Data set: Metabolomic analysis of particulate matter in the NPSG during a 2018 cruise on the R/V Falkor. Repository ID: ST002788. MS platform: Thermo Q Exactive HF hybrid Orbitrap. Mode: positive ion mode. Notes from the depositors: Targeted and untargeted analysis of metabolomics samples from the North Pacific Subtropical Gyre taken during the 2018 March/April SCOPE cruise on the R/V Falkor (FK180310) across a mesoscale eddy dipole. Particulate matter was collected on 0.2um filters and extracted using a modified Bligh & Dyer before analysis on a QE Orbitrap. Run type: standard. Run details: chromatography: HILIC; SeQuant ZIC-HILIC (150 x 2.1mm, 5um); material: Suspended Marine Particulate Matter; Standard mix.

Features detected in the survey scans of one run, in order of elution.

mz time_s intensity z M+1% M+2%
246.170 1124 3.3e4 - - -
163.133 1124 3.2e4 - - -
150.091 1125 3.7e4 - - -
115.095 1126 4.0e4 - - -
102.536 1127 4.0e4 - - -
117.989 1127 3.2e4 - - -
212.074 1127 3.1e4 - - -
84.019 1127 3.1e4 - - -
392.228 1128 4.6e4 - - -
277.199 1128 4.0e4 - - -
145.028 1128 3.9e4 - - -
249.185 1128 3.1e4 - - -
98.995 1128 8.3e4 - - -
95.050 1128 6.6e4 - - -
336.326 1128 4.0e4 - - -
274.274 1128 3.8e4 - - -
290.269 1128 3.1e4 - - -
97.001 1129 3.4e4 - - -
112.087 1130 4.4e4 - - -
111.067 1131 3.8e4 - - -
151.098 1133 3.1e4 - - -
74.033 1134 4.2e4 - - -
254.999 1134 3.3e4 - - -
274.165 1135 3.6e4 - - -
137.082 1135 3.6e4 - - -
163.133 1135 3.5e4 - - -
212.986 1135 3.4e4 - - -
229.016 1135 3.3e4 - - -
96.056 1135 3.2e4 - - -
350.017 1136 4.5e4 - - -
603.894 1136 3.7e4 - - -
276.181 1136 3.4e4 - - -
348.202 1136 3.2e4 - - -
98.991 1136 3.1e4 - - -
171.959 1137 5.8e4 - - -
179.054 1137 4.2e4 - - -
102.067 1137 3.9e4 - - -
230.139 1137 3.3e4 - - -
115.059 1138 4.9e4 - - -
324.202 1138 3.1e4 - - -
